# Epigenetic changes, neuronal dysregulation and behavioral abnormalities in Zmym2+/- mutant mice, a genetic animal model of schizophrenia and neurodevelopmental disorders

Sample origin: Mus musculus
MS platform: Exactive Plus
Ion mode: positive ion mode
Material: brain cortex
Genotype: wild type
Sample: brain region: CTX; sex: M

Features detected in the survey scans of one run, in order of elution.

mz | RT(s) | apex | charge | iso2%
444.332 | 265 | 2.3e5 | 1 | -
400.305 | 265 | 1.5e5 | - | -
678.478 | 265 | 9.5e4 | - | -
420.259 | 265 | 8.9e4 | - | -
664.463 | 265 | 8.0e4 | 1 | -
324.287 | 266 | 5.4e5 | 1 | -
502.374 | 266 | 2.3e5 | 1 | -
590.426 | 266 | 2.1e5 | - | -
548.346 | 266 | 1.8e5 | 1 | -
620.436 | 266 | 1.2e5 | - | -
281.051 | 266 | 9.0e4 | - | -
520.421 | 266 | 7.8e4 | - | -
546.400 | 266 | 2.6e5 | 1 | -
488.358 | 266 | 2.1e5 | 1 | -
363.220 | 266 | 1.6e5 | 1 | -
394.329 | 266 | 9.3e4 | - | -
688.535 | 266 | 7.6e4 | - | -
299.079 | 266 | 7.3e4 | - | -
468.308 | 266 | 1.9e5 | 1 | -
303.232 | 266 | 1.4e5 | 1 | -
298.081 | 266 | 9.0e4 | - | -
468.389 | 266 | 2.8e5 | 1 | -
396.241 | 266 | 2.3e5 | 1 | -
634.452 | 266 | 1.6e5 | 1 | -
394.258 | 266 | 1.3e5 | - | -
377.232 | 266 | 1.0e5 | - | -
398.326 | 266 | 7.7e4 | - | -
386.326 | 267 | 1.3e5 | - | -
558.306 | 267 | 9.6e4 | - | -
591.430 | 267 | 8.9e4 | - | -
512.415 | 267 | 1.5e5 | 1 | -
556.442 | 267 | 1.0e5 | 1 | -
399.214 | 267 | 8.3e4 | - | -
314.269 | 267 | 1.0e5 | - | -
324.251 | 267 | 1.9e5 | 1 | -
592.372 | 267 | 9.0e4 | 1 | -
323.219 | 267 | 8.8e4 | - | -
326.378 | 268 | 2.2e5 | 1 | -
360.362 | 268 | 1.2e5 | 1 | -
338.266 | 269 | 1.4e5 | - | -
514.280 | 269 | 3.6e5 | 1 | 6
325.273 | 269 | 1.9e5 | - | -
311.219 | 269 | 9.8e4 | - | -
519.235 | 269 | 8.2e4 | 1 | -
242.284 | 270 | 1.3e5 | 1 | -
381.299 | 270 | 1.1e5 | 1 | -
442.352 | 270 | 1.5e5 | 1 | -
383.140 | 270 | 1.2e5 | 1 | -
455.383 | 270 | 1.1e5 | 1 | -
299.221 | 270 | 7.2e5 | 1 | -
402.357 | 270 | 5.0e5 | 1 | 4
321.203 | 270 | 1.9e5 | - | -
357.300 | 270 | 1.7e5 | - | -
330.264 | 270 | 9.1e4 | - | -
281.211 | 270 | 1.3e5 | - | -
472.327 | 270 | 7.1e4 | - | -
339.157 | 271 | 1.7e5 | - | -
269.295 | 271 | 1.0e5 | - | -
424.135 | 271 | 8.3e4 | - | -
413.266 | 271 | 1.6e5 | - | -
400.378 | 271 | 7.5e4 | - | -
285.242 | 271 | 3.1e5 | - | -
298.081 | 271 | 1.7e5 | - | -
281.051 | 271 | 1.6e5 | - | -
299.079 | 271 | 1.4e5 | - | -
361.273 | 271 | 1.1e5 | - | -
371.101 | 271 | 4.5e5 | 1 | 16
420.154 | 271 | 3.2e5 | 1 | 20
621.303 | 271 | 1.0e5 | 1 | -
224.063 | 271 | 9.2e4 | - | -
328.321 | 272 | 7.2e5 | 1 | -
223.063 | 272 | 6.1e5 | - | -
252.045 | 272 | 3.0e5 | - | -
307.190 | 272 | 2.5e5 | 1 | -
411.094 | 272 | 2.3e5 | 1 | 22
329.172 | 272 | 9.4e4 | - | -
406.138 | 272 | 8.7e4 | - | -
592.265 | 272 | 8.0e4 | 1 | -
570.282 | 272 | 6.3e5 | 1 | 6
342.300 | 272 | 2.6e5 | 1 | -
261.242 | 273 | 1.6e5 | 1 | -
342.373 | 273 | 8.2e4 | 1 | -
273.262 | 273 | 1.1e5 | - | -
305.268 | 274 | 1.7e5 | 1 | -
322.295 | 274 | 1.5e5 | - | -
542.426 | 274 | 8.0e4 | - | -
236.084 | 274 | 7.2e4 | - | -
454.374 | 274 | 1.2e5 | 1 | -
498.400 | 274 | 1.2e5 | 1 | -
272.258 | 274 | 6.5e5 | - | -
294.240 | 274 | 3.5e5 | - | -
360.311 | 274 | 3.3e5 | 1 | -
366.321 | 274 | 1.2e5 | 1 | -
448.342 | 275 | 2.4e5 | 1 | -
410.347 | 275 | 1.1e5 | 1 | -
341.268 | 275 | 9.7e4 | - | -
363.251 | 275 | 9.3e4 | - | -
448.363 | 275 | 6.2e5 | 1 | -
484.269 | 275 | 1.1e5 | - | -
254.248 | 275 | 8.0e4 | - | -
